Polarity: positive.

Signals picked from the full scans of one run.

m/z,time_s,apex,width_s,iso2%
136.062,41,3.7e4,4,-
236.992,41,2.1e4,2,-
130.050,41,1.6e4,4,-
250.093,41,1.5e4,4,-
223.032,41,1.4e4,5,-
290.135,41,9.5e3,4,-
370.052,41,6.5e3,4,-
269.529,41,6.5e3,2,-
232.013,41,5.3e3,2,-
241.156,42,1.3e4,4,-
211.522,42,6.6e3,7,-
227.066,44,6.0e3,7,-
139.987,44,5.1e3,12,-
255.942,44,4.6e3,3,-
128.951,45,1.9e4,313,-
203.033,45,6.0e3,8,-
236.070,46,1.8e4,3,-
236.073,46,1.8e4,5,-
257.975,46,4.4e3,5,-
218.980,46,5.0e3,10,-
255.945,47,5.6e3,11,-
79.019,47,6.3e3,23,-
139.018,47,5.2e3,21,-
118.122,49,6.9e3,13,-
291.988,49,5.9e3,10,-
380.995,49,5.8e3,6,-
210.019,49,5.4e3,6,-
196.986,49,5.3e3,6,-
181.027,49,6.4e3,3,-
347.036,49,6.4e3,7,-
386.044,49,5.8e3,8,-
313.051,50,1.0e4,6,-
364.065,50,1.6e4,8,-
203.007,50,1.2e4,4,-
269.160,50,1.1e4,3,-
135.030,50,6.4e3,8,-
113.035,50,2.3e4,6,-
171.535,50,1.6e4,6,-
162.530,50,1.3e4,6,-
346.023,50,7.7e3,6,-
402.010,50,6.3e3,9,-
464.099,51,1.0e4,4,-
192.007,51,6.5e3,7,-
464.095,51,9.1e3,3,-
118.065,51,1.5e4,4,-
204.063,51,1.5e4,3,-
280.092,51,1.1e4,6,-
121.065,51,1.1e4,4,-
442.177,51,5.9e3,3,-
283.024,52,1.3e4,5,-
401.098,52,1.1e4,4,-
420.197,52,4.5e3,5,-
401.104,52,1.0e4,4,-
317.999,52,1.0e4,5,-
349.985,52,5.4e3,4,-
250.054,52,5.2e3,4,-
103.054,52,4.5e3,4,-
230.184,53,6.5e3,4,-
137.046,54,1.9e4,6,-
360.024,54,8.3e3,6,-
189.521,54,6.1e3,4,-
180.519,54,5.7e3,5,-
344.058,55,9.6e3,5,-
132.102,55,2.1e4,3,-
189.007,55,1.5e4,3,-
322.077,55,9.1e3,5,-
180.515,55,5.7e3,6,-
272.956,55,4.9e3,2,-
86.097,55,2.2e4,3,-
236.070,55,1.6e4,5,-
249.152,56,5.0e3,8,-
232.927,57,4.6e3,3,-
236.073,57,1.9e4,6,-
255.945,57,5.6e3,10,-
118.122,57,5.4e3,5,-
241.153,58,5.0e3,3,-
176.038,58,2.2e4,4,-
412.987,58,4.5e3,2,-
485.120,59,5.3e3,3,-
275.090,60,6.0e3,4,-
347.149,60,1.8e4,3,-
399.111,60,1.0e4,3,-
234.065,60,1.0e4,4,-
232.026,60,5.4e3,4,-
454.218,60,4.6e3,2,-
301.144,60,2.2e4,3,-
432.237,60,1.9e4,3,-
319.153,60,1.4e4,2,-
470.186,60,1.1e4,2,-
200.076,60,9.0e3,4,-
300.007,60,7.9e3,5,-
364.140,60,6.8e3,3,-
360.179,60,4.8e3,3,-
673.082,61,6.4e3,5,-
88.951,61,3.5e4,1,-
77.037,61,1.8e4,2,-
273.954,61,1.5e4,3,-
91.052,61,1.3e4,2,-
259.988,61,8.7e3,2,-
88.024,61,5.9e3,1,-
101.950,61,5.3e3,46,-
216.947,61,4.9e3,2,-
443.069,61,4.5e3,1,-
429.551,62,5.5e3,4,-
86.096,62,2.7e4,2,-
385.127,62,1.8e4,6,-
170.066,62,7.6e3,6,-
637.123,62,4.7e3,3,-
635.136,62,2.2e4,5,-
267.056,62,5.7e3,3,-
334.044,63,1.0e4,5,-
269.569,63,7.9e3,3,-
412.986,63,6.9e3,4,-
689.052,63,6.1e3,5,23
327.555,63,5.6e3,4,20
613.411,63,4.8e3,3,-
130.050,63,2.6e4,5,-
318.069,63,2.5e4,4,-
355.074,63,2.5e4,4,16
298.571,63,2.3e4,3,-
275.569,63,1.7e4,4,-
538.125,63,1.6e4,4,11
307.400,63,1.2e4,3,-
353.016,63,8.6e3,5,-
409.082,63,8.4e3,4,-
394.016,63,6.2e3,5,-
328.056,63,4.8e3,5,-
230.355,63,4.8e3,4,-
337.042,63,2.0e4,5,-
217.707,63,1.0e4,5,-
319.066,63,9.4e3,3,-
269.566,63,7.6e3,4,-
338.043,63,7.1e3,6,-
242.562,63,6.4e3,5,-
299.069,63,5.2e3,5,-
328.052,63,5.0e3,3,-
202.374,63,4.6e3,6,-
447.057,63,4.4e3,3,-
165.049,64,8.6e3,12,-
195.961,64,5.0e3,3,-
127.049,65,5.3e3,2,-
218.974,65,4.9e3,5,-
257.979,66,5.5e3,3,-
158.962,66,7.5e3,27,-
189.006,66,4.4e3,4,-
255.945,66,7.1e3,2,-
185.023,66,5.8e3,10,-
241.153,67,6.2e3,20,-
272.933,69,4.9e3,3,-
175.047,71,6.7e3,5,-
195.963,71,5.6e3,17,-
218.977,72,4.6e3,6,-
278.126,72,4.3e3,3,-
187.056,72,5.3e3,11,-
129.979,72,4.4e3,7,-
326.060,73,8.8e3,2,-
272.933,73,5.3e3,8,-
255.945,73,8.0e3,5,-
185.115,73,5.3e3,3,-
218.974,73,4.6e3,6,-
126.990,74,4.9e3,21,-
257.975,75,7.1e3,13,-
136.062,75,2.8e4,5,-
290.086,75,1.5e4,6,-
153.065,75,7.8e3,5,-
269.106,75,7.6e3,5,-
236.070,77,2.8e4,9,-
348.070,77,1.6e4,6,-
165.047,77,7.6e3,38,-
130.966,78,1.5e4,79,-
218.148,78,1.5e4,7,-
218.145,78,1.7e4,3,-
141.958,80,3.1e4,77,-
126.993,80,4.6e3,5,-
255.942,80,8.4e3,9,-
185.115,80,5.9e3,7,-
110.009,81,3.1e4,76,-
158.027,81,3.0e4,83,-
220.023,81,6.3e3,22,-
218.151,82,1.2e4,3,-
380.112,82,1.1e4,6,-
236.999,82,4.6e3,2,-
236.995,82,4.9e3,7,-
236.073,83,3.0e4,3,-
273.955,83,1.3e4,24,-
257.975,84,7.0e3,9,-
322.054,85,1.6e4,9,-
186.052,85,7.7e3,5,-
368.050,88,1.5e4,6,-
153.058,88,2.3e4,6,-
159.027,88,2.2e4,9,-
229.155,88,1.1e4,4,-
309.043,88,7.9e3,10,-
205.020,88,6.5e3,7,-
386.064,88,4.8e3,3,-
135.030,88,2.5e4,6,-
337.062,88,7.4e3,7,-
429.606,88,6.8e3,4,-
369.010,88,4.7e3,7,-
119.035,89,1.8e4,6,-
193.003,89,1.2e4,7,-
638.110,89,1.1e4,4,-
154.021,89,8.3e3,7,-
222.040,89,7.2e3,5,-
429.610,89,6.2e3,3,-
559.392,89,3.2e4,4,-
371.050,89,2.1e4,7,-
412.077,89,1.0e4,7,-
370.032,89,8.6e3,5,-
222.043,89,7.9e3,3,-
422.101,89,7.1e3,4,-
388.039,89,7.1e3,7,-
285.103,89,7.0e3,3,-
216.017,89,5.4e3,5,-
621.120,89,9.4e3,4,-
482.998,89,8.2e3,5,-
269.089,90,1.2e4,3,-
429.067,90,8.1e3,8,-
237.989,90,7.2e3,2,-
293.075,90,5.5e3,9,-
308.045,90,1.1e4,10,-
88.951,91,3.0e4,1,-
140.999,91,2.6e4,1,-
198.938,91,2.1e4,1,-
77.037,91,2.1e4,1,-
285.100,91,2.0e4,2,-
375.195,91,1.8e4,3,-
318.876,91,1.6e4,2,-
188.918,91,1.5e4,2,-
100.111,91,1.4e4,1,-
350.834,91,1.2e4,2,-
231.907,91,1.2e4,45,-
151.034,91,9.5e3,23,-
272.933,95,5.2e3,9,-
215.093,95,7.7e3,78,-
232.927,95,6.2e3,7,-
126.991,96,4.4e3,5,-
112.006,96,5.2e3,68,-
255.945,97,8.1e3,3,-
111.009,98,4.9e3,76,-
218.974,101,4.6e3,15,-
145.000,101,4.5e3,27,-
257.975,102,7.8e3,23,-
306.060,102,7.3e3,4,-
130.016,102,4.6e3,14,-
290.084,102,1.1e4,6,-
236.070,102,2.6e4,12,-
195.961,102,5.6e3,17,-
290.945,103,9.8e3,39,-
236.995,103,4.4e3,8,-
273.955,103,1.5e4,23,-
218.151,103,1.1e4,16,-
79.018,103,8.6e3,51,-
165.044,103,6.5e3,2,-
220.023,103,8.0e3,19,-
159.969,103,1.1e4,53,-
203.034,103,9.8e3,25,-
160.987,104,1.6e4,24,-
232.927,104,6.3e3,12,-
162.006,104,5.1e3,24,-
118.122,104,1.0e4,23,-
128.019,105,2.6e4,52,-
187.056,105,6.3e3,40,-
334.026,106,5.6e3,4,-
112.050,106,6.7e3,3,-
334.031,106,5.5e3,3,-
291.051,106,2.6e4,3,-
159.027,106,1.5e4,5,-
293.074,106,1.0e4,4,-
134.117,107,1.4e4,8,-
123.053,107,1.4e4,3,-
220.995,107,4.5e3,3,-
126.994,107,4.3e3,4,-
350.659,108,1.0e4,2,-
257.979,108,7.5e3,3,-
630.081,109,8.1e3,3,-
334.522,109,6.7e3,3,-
412.256,109,4.5e3,3,-
297.110,109,4.5e3,3,-
236.999,109,4.5e3,5,-
412.252,109,4.3e3,2,-
290.945,110,8.2e3,5,-
136.074,110,6.8e3,2,-
246.206,110,4.9e3,3,-
192.066,110,2.2e4,3,-
209.092,110,1.1e4,3,-
272.933,110,5.7e3,15,-
239.966,110,4.5e3,19,-
146.059,110,1.2e4,3,-
594.297,110,7.3e3,3,-
185.023,110,6.9e3,15,-
319.635,110,5.8e3,2,-
167.012,111,9.8e3,22,-
218.974,111,4.6e3,3,-
351.165,111,4.9e3,2,-
381.639,111,4.9e3,3,-
334.517,112,1.6e4,2,-
280.674,112,6.7e3,2,-
263.357,112,6.7e3,3,-
542.067,112,3.7e4,2,-
630.085,112,3.6e4,2,-
355.038,112,3.2e4,2,-
327.059,112,2.9e4,2,-
653.110,112,2.6e4,2,-
136.061,112,2.1e4,2,-
668.031,112,1.3e4,2,-
388.009,112,8.8e3,2,-
631.081,112,6.9e3,2,-
397.012,112,6.7e3,2,-
691.060,112,6.4e3,2,-
652.060,112,5.5e3,2,-
383.011,112,5.3e3,3,-
124.086,112,5.3e3,4,-
112.050,113,3.7e4,2,-
346.531,113,8.3e3,5,-
330.060,113,5.6e3,6,-
324.059,113,5.6e3,2,-
354.030,113,2.6e4,2,-
555.999,113,1.0e4,3,-
335.055,113,8.1e3,2,-
518.055,113,7.3e3,1,-
354.529,113,5.5e3,2,-
363.036,113,4.9e3,2,-
479.580,113,3.3e4,2,-
669.106,113,3.2e4,2,6
498.553,113,1.7e4,2,-
707.056,113,7.1e3,3,-
462.003,113,4.6e3,2,-
517.527,114,6.4e3,2,-
487.578,114,5.3e3,3,-
506.549,114,4.5e3,2,-
468.072,114,4.6e3,2,-
119.072,114,2.6e4,2,-
654.093,114,2.1e4,2,10
131.049,114,1.9e4,2,-
120.879,114,1.6e4,2,-
188.067,114,1.4e4,3,-
234.059,114,1.1e4,2,-
117.056,114,9.1e3,2,-
534.193,114,8.3e3,2,-
453.064,114,8.0e3,2,-
391.092,114,7.9e3,2,-
692.045,114,7.1e3,2,-
263.068,114,7.1e3,3,-
487.036,114,6.8e3,2,-
245.058,114,6.2e3,3,-
486.286,114,5.4e3,2,-
286.574,114,5.3e3,2,-
467.078,114,5.1e3,2,-
468.066,114,4.9e3,4,-
388.084,114,4.8e3,1,-
107.050,114,4.6e3,3,-
166.319,114,4.4e3,2,-
102.046,114,3.7e4,2,-
91.054,114,3.5e4,3,-
93.069,114,2.0e4,3,-
77.038,114,1.8e4,3,-
267.029,114,1.7e4,3,-
204.032,114,1.5e4,2,-
572.135,114,1.4e4,2,-
302.000,114,1.2e4,3,-
333.990,114,1.2e4,3,-
210.050,114,6.1e3,3,-
346.524,114,5.6e3,2,-
107.048,114,4.6e3,3,-
550.120,115,8.2e3,2,-
439.596,115,6.7e3,2,-
294.537,115,5.2e3,3,-
458.571,115,4.4e3,1,-
589.140,115,1.0e4,2,-
573.142,116,1.2e4,2,-
306.052,116,1.1e4,2,-
462.101,116,8.0e3,2,-
336.069,116,3.4e4,2,8
367.150,116,3.3e4,2,-
617.198,116,1.5e4,2,-
357.249,116,6.0e3,2,-
459.066,116,4.4e3,4,-
549.279,116,8.6e3,2,-
440.092,116,6.3e3,2,-
244.165,116,6.1e3,2,-
472.283,116,6.1e3,2,-
385.716,116,4.7e3,2,-
440.967,117,1.1e4,1,-
587.617,117,1.0e4,2,-
441.216,117,9.7e3,2,-
450.454,117,6.6e3,1,-
308.685,117,1.0e4,2,-
392.712,117,7.7e3,2,-
285.169,117,6.5e3,2,-
381.722,117,4.8e3,2,-
273.955,117,8.1e3,3,-
480.253,117,7.2e3,2,-
355.940,117,4.8e3,2,-
240.102,118,2.5e4,2,-
262.083,118,9.4e3,2,-
350.219,118,5.3e3,2,-
488.235,118,7.9e3,3,-
342.165,118,6.0e3,2,-
574.129,118,1.3e4,2,-
